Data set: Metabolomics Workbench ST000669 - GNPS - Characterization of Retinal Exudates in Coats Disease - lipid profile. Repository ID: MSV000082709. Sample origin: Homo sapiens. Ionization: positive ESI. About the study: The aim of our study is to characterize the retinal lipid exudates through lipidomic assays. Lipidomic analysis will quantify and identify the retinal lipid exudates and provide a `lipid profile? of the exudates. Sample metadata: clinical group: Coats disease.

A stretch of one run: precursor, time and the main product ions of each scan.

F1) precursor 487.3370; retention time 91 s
> 487.3379, 100
> 470.3908, 49
> 469.3897, 2
> 452.3779, 4
> 434.3710, 28
> 416.3610, 23
> 406.3708, 3
> 398.3573, 2
> 392.3586, 2
> 368.3584, 3
> 350.3511, 2
> 321.2401, 3
> 292.2337, 2
> 291.2316, 2
> 265.1783, 5
> 263.1606, 6
> 247.1680, 4
> 245.1486, 11

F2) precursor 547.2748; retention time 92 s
> 547.2782, 100
> 530.3773, 89
> 529.4210, 17
> 529.3191, 6
> 489.2839, 11
> 489.2670, 17
> 487.2982, 13
> 427.1700, 11
> 404.2341, 8
> 403.2212, 10
> 291.2363, 8
> 209.1144, 7
> 185.0792, 7
> 184.0718, 40
> 177.1117, 12
> 133.0868, 7
> 119.0859, 18
> 59.0623, 10

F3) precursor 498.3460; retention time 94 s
> 498.3453, 100
> 481.3758, 9
> 481.2511, 4
> 480.3348, 2
> 480.3112, 2
> 463.3773, 7
> 463.3586, 3
> 445.3745, 11
> 438.2800, 4
> 427.3521, 2
> 417.3746, 10
> 372.9698, 10
> 344.9388, 2
> 186.0783, 16
> 185.0766, 23
> 184.0727, 44
> 125.0000, 4
> 86.0950, 2

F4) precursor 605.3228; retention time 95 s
> 605.3212, 100
> 587.4002, 16
> 485.2984, 7
> 321.1153, 14
> 309.1224, 7
> 292.1137, 6
> 277.1322, 9
> 253.1311, 5
> 59.0626, 13

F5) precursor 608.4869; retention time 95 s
> 591.4586, 76
> 591.4057, 3
> 573.4503, 100
> 555.4720, 4
> 555.4372, 30
> 545.4548, 7
> 544.4521, 3
> 537.4275, 3
> 526.1899, 11
> 459.3466, 8
> 447.3490, 5
> 417.3297, 9
> 401.3413, 4
> 397.3139, 4
> 390.1628, 5
> 303.2338, 9
> 279.2332, 17
> 277.2107, 13

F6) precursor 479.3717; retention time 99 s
> 462.1923, 15
> 462.1776, 24
> 461.3634, 100
> 443.3606, 7
> 443.3410, 15
> 438.3063, 10
> 437.3155, 5
> 434.1463, 5
> 419.3163, 5
> 415.3456, 5
> 401.3465, 6
> 397.3604, 5
> 375.2232, 5
> 359.1960, 6
> 193.0973, 12
> 165.0335, 7
> 127.0745, 6
> 121.0645, 6

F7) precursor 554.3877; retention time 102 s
> 554.3889, 12
> 537.4067, 2
> 519.3987, 7
> 496.3380, 100
> 483.3978, 2
> 478.3331, 6
> 184.0722, 17
> 104.1075, 3

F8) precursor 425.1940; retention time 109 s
> 425.1957, 100
> 408.3383, 61
> 407.3402, 6
> 390.3064, 4
> 389.3376, 2
> 365.1843, 2
> 319.2043, 3
> 305.2199, 6
> 305.2015, 8
> 240.1522, 53
> 239.1489, 60
> 195.1226, 3
> 177.1228, 2
> 177.1112, 5
> 149.0215, 9
> 134.0862, 13
> 133.0852, 27
> 89.0608, 11

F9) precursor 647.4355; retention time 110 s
> 647.4308, 99
> 629.4654, 3
> 599.1492, 3
> 587.3963, 5
> 585.3932, 3
> 367.1869, 11
> 361.2036, 3
> 343.1942, 100

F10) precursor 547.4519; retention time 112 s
> 547.4503, 100
> 530.2741, 3
> 529.4289, 2
> 488.2791, 3
> 488.2529, 3
> 487.3094, 13
> 487.2803, 5
> 487.2092, 2
> 487.1812, 3
> 443.3180, 8
> 323.2771, 62
> 322.2619, 3
> 305.2681, 6
> 267.2128, 3
> 231.1816, 2
> 133.0636, 1
> 119.0838, 1

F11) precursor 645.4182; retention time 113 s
> 645.4183, 100
> 628.4382, 1
> 613.4503, 20
> 613.4225, 9
> 610.4398, 5
> 592.4555, 2
> 585.4409, 5
> 585.4084, 1
> 585.3855, 3
> 585.3607, 3
> 585.1831, 1
> 505.3358, 2
> 503.1601, 2
> 365.1862, 6
> 343.2044, 3
> 305.2179, 1
> 303.2227, 1

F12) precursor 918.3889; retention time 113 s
> 918.3944, 100
> 656.1707, 23
> 638.1581, 51
> 614.1871, 1
> 594.1682, 8
> 521.1452, 4
> 510.3631, 2
